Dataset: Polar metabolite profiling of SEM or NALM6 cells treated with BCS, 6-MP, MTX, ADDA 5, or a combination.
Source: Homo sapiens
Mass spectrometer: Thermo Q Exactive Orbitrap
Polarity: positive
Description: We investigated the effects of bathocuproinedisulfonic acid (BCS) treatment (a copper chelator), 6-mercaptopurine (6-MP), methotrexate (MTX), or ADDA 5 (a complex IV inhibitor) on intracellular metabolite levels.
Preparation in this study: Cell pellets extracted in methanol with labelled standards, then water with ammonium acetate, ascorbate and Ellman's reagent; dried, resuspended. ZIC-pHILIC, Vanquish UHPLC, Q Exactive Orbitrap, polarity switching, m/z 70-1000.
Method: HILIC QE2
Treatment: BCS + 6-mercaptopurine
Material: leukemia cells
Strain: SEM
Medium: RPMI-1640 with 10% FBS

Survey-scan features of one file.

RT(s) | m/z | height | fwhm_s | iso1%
450 | 86.060 | 4.6e5 | 4 | -
450 | 95.060 | 4.6e5 | 9 | -
450 | 181.108 | 4.6e5 | 28 | -
450 | 141.077 | 4.5e5 | 7 | -
450 | 161.092 | 4.3e5 | 9 | -
450 | 124.100 | 4.2e5 | 6 | -
450 | 152.082 | 4.2e5 | 13 | -
450 | 142.061 | 4.2e5 | 7 | -
450 | 129.066 | 4.1e5 | 7 | -
450 | 99.092 | 3.9e5 | 10 | -
450 | 144.113 | 3.5e5 | 9 | -
450 | 159.076 | 3.5e5 | 6 | -
450 | 147.076 | 3.4e5 | 7 | -
450 | 113.035 | 3.4e5 | 12 | -
450 | 117.102 | 3.3e5 | 7 | -
450 | 146.092 | 3.3e5 | 9 | -
450 | 77.091 | 3.2e5 | 6 | -
450 | 171.088 | 2.9e5 | 9 | -
450 | 193.108 | 2.8e5 | 7 | -
450 | 200.103 | 2.6e5 | 10 | -
450 | 208.119 | 2.6e5 | 28 | -
450 | 185.103 | 2.6e5 | 10 | -
450 | 132.102 | 2.6e5 | 9 | -
450 | 195.088 | 2.6e5 | 13 | -
450 | 186.087 | 2.5e5 | 9 | -
450 | 209.103 | 2.5e5 | 30 | -
450 | 72.081 | 2.4e5 | 7 | -
450 | 183.124 | 2.3e5 | 19 | -
450 | 157.109 | 2.3e5 | 9 | -
450 | 133.061 | 2.2e5 | 13 | -
450 | 139.087 | 2.0e5 | 12 | -
450 | 172.108 | 2.0e5 | 15 | -
450 | 172.072 | 1.9e5 | 37 | -
450 | 117.068 | 1.7e5 | 13 | -
450 | 169.072 | 1.6e5 | 9 | -
450 | 154.061 | 1.6e5 | 13 | -
450 | 181.072 | 1.6e5 | 13 | -
450 | 198.087 | 1.6e5 | 10 | -
450 | 210.099 | 1.5e5 | 10 | -
450 | 152.118 | 1.5e5 | 27 | -
450 | 212.114 | 1.5e5 | 10 | -
450 | 180.077 | 1.4e5 | 37 | -
450 | 236.114 | 1.4e5 | 12 | -
450 | 196.108 | 1.4e5 | 9 | -
450 | 211.119 | 1.3e5 | 9 | -
451 | 188.101 | 1.6e6 | 6 | -
451 | 227.055 | 1.4e6 | 6 | -
451 | 220.081 | 1.3e6 | 7 | -
451 | 184.061 | 1.2e6 | 6 | -
451 | 197.045 | 1.2e6 | 6 | -
451 | 119.049 | 1.1e6 | 4 | -
451 | 212.103 | 1.0e6 | 6 | -
451 | 169.061 | 9.4e5 | 6 | -
451 | 147.044 | 8.6e5 | 6 | -
451 | 231.097 | 8.0e5 | 22 | -
451 | 221.113 | 6.6e5 | 6 | -
451 | 379.106 | 5.9e5 | 9 | -
451 | 209.044 | 5.7e5 | 9 | -
451 | 183.029 | 5.6e5 | 6 | -
451 | 261.108 | 5.5e5 | 22 | -
451 | 344.058 | 5.3e5 | 6 | -
451 | 144.096 | 5.3e5 | 7 | -
451 | 155.034 | 5.2e5 | 6 | -
451 | 113.023 | 5.0e5 | 7 | -
451 | 280.136 | 4.8e5 | 16 | -
451 | 173.082 | 4.6e5 | 6 | -
451 | 381.045 | 4.5e5 | 9 | -
451 | 228.062 | 4.3e5 | 7 | -
451 | 175.071 | 4.3e5 | 15 | -
451 | 149.044 | 3.9e5 | 6 | -
451 | 384.153 | 3.8e5 | 15 | -
451 | 141.018 | 3.7e5 | 6 | -
451 | 185.045 | 3.6e5 | 7 | -
451 | 173.045 | 3.5e5 | 9 | -
451 | 246.061 | 3.4e5 | 15 | -
451 | 129.064 | 3.4e5 | 13 | -
451 | 156.066 | 3.2e5 | 10 | -
451 | 409.117 | 3.1e5 | 7 | -
451 | 390.120 | 3.1e5 | 10 | -
451 | 279.071 | 3.0e5 | 18 | -
451 | 321.129 | 2.9e5 | 10 | -
451 | 103.039 | 2.8e5 | 31 | -
451 | 289.072 | 2.6e5 | 16 | -
451 | 786.163 | 2.6e5 | 7 | -
451 | 333.129 | 2.6e5 | 6 | -
451 | 318.118 | 2.3e5 | 6 | -
451 | 167.034 | 2.2e5 | 22 | -
451 | 229.154 | 2.1e5 | 13 | -
451 | 188.092 | 2.1e5 | 24 | -
451 | 308.133 | 2.1e5 | 16 | -
451 | 663.452 | 2.0e5 | 10 | -
451 | 170.081 | 2.0e5 | 9 | -
451 | 129.092 | 1.9e5 | 13 | -
451 | 170.045 | 1.7e5 | 18 | -
451 | 383.054 | 1.6e5 | 16 | -
451 | 195.123 | 1.5e5 | 19 | -
451 | 306.263 | 1.5e5 | 13 | -
451 | 270.103 | 1.5e5 | 12 | -
451 | 380.167 | 1.4e5 | 21 | -
453 | 460.203 | 1.5e5 | 37 | -
